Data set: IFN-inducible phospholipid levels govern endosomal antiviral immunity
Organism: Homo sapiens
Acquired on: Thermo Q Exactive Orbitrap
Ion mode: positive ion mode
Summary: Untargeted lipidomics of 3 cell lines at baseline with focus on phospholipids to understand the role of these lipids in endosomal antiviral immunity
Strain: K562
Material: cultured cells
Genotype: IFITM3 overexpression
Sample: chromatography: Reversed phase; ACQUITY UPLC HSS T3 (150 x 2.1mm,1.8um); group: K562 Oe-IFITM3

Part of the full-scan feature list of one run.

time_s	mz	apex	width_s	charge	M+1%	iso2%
576	357.1470	1.1e4	12	-	-	-
576	216.9814	1.1e4	88	-	-	-
576	839.5137	1.0e4	5	-	-	-
576	393.2977	1.0e4	15	-	-	-
576	279.1232	8.4e3	8	-	-	-
578	218.0323	8.2e4	153	1	13	-
578	507.4023	3.8e4	5	-	-	-
578	467.4096	2.1e4	5	-	-	-
578	722.5535	2.1e4	4	-	-	-
578	791.5631	1.8e4	26	-	-	-
578	804.5494	1.7e4	6	-	-	-
578	169.1770	1.6e4	25	-	-	-
578	157.0536	1.3e4	74	-	-	-
578	183.1940	1.1e4	9	-	-	-
578	158.1177	9.7e3	21	-	-	-
578	141.1208	8.7e3	7	-	-	-
578	782.5691	9.7e4	7	1	46	-
578	127.1250	3.4e4	14	-	-	-
578	658.5258	2.4e4	8	-	-	-
578	727.5730	2.3e4	5	-	-	-
578	222.0398	1.6e4	154	-	-	-
578	236.0121	1.4e4	79	-	-	-
578	249.2670	1.3e4	14	-	-	-
578	200.2010	1.1e4	339	-	-	-
578	235.1219	9.8e3	7	-	-	-
579	219.0654	6.3e4	147	-	-	-
580	830.5667	2.3e4	11	-	-	-
580	177.9782	9.2e3	10	-	-	-
581	260.1534	3.0e4	139	-	-	-
581	865.5285	2.8e4	7	-	-	-
581	253.2162	1.2e4	521	-	-	-
582	720.5538	5.4e4	9	1	40	-
582	717.5903	5.3e4	7	1	49	-
582	723.5128	3.6e4	5	-	-	-
582	237.1374	1.1e4	14	-	-	-
582	265.2163	1.0e4	4	-	-	-
582	143.1180	9.6e3	13	-	-	-
582	371.1629	8.2e3	9	-	-	-
583	691.5118	5.1e4	5	1	40	-
583	179.0478	3.2e4	177	-	-	-
583	834.6001	3.2e4	7	1	60	36
583	469.4251	2.4e4	12	-	-	-
583	740.5228	2.3e4	5	-	-	-
583	217.0500	1.2e4	69	-	-	-
583	217.0118	3.6e4	137	-	-	-
583	140.1264	1.1e4	23	-	-	-
583	267.2318	9.7e3	10	-	-	-
585	716.5223	4.2e4	7	1	42	-
585	690.5428	1.4e4	5	-	-	-
585	183.1790	1.2e4	18	-	-	-
585	134.1450	1.2e4	25	-	-	-
585	160.0066	1.1e4	66	-	-	-
585	335.8806	9.4e3	5	-	-	-
585	285.2424	9.1e3	5	-	-	-
585	503.3773	8.1e3	7	-	-	-
585	806.5665	5.5e4	9	1	46	-
585	748.5275	3.1e4	11	-	-	-
585	203.0088	1.8e4	137	-	-	-
585	716.4252	1.3e4	14	-	-	-
585	183.1938	1.1e4	9	-	-	-
587	1235.8447	5.2e4	4	1	89	40
587	1199.7734	4.5e4	4	1	90	-
587	769.5537	1.5e4	6	-	-	-
587	891.5440	1.4e4	6	-	-	-
587	225.1487	8.5e3	11	-	-	-
587	192.9445	3.1e4	122	-	-	-
587	276.9019	1.8e4	156	-	-	-
587	548.9139	1.5e4	101	-	-	-
587	263.0664	1.4e4	65	-	-	-
587	184.0030	1.4e4	88	-	-	-
587	734.4363	1.3e4	31	-	-	-
587	286.9705	1.1e4	16	-	-	-
587	399.3261	9.5e3	5	-	-	-
587	227.2063	8.9e3	7	-	-	-
588	742.5376	8.8e4	8	1	46	-
588	316.9202	3.9e4	241	-	-	-
588	366.9755	3.8e4	146	-	-	-
588	792.5533	3.7e4	7	1	49	-
588	480.9264	2.8e4	202	-	-	-
588	546.9557	2.8e4	200	-	-	-
588	662.5000	2.7e4	4	-	-	-
588	562.9294	2.4e4	258	-	-	-
588	764.5199	2.3e4	6	1	42	-
588	414.4304	2.3e4	9	-	-	-
588	716.5574	2.3e4	9	-	-	-
588	491.4070	2.2e4	12	-	-	-
588	692.5576	2.0e4	5	-	-	-
588	277.9219	1.9e4	111	-	-	-
588	398.9233	1.8e4	149	-	-	-
588	244.0606	1.6e4	130	-	-	-
588	794.5638	1.6e4	7	-	-	-
588	796.5822	1.4e4	7	-	-	-
588	183.1757	1.3e4	228	-	-	-
588	496.8999	1.2e4	10	-	-	-
588	285.9756	9.4e3	16	-	-	-
589	160.0168	8.7e4	179	-	-	-
589	672.5414	3.0e4	5	-	-	-
589	220.0026	1.9e4	147	-	-	-
589	227.2116	1.5e4	56	-	-	-
589	612.9844	1.4e4	87	-	-	-
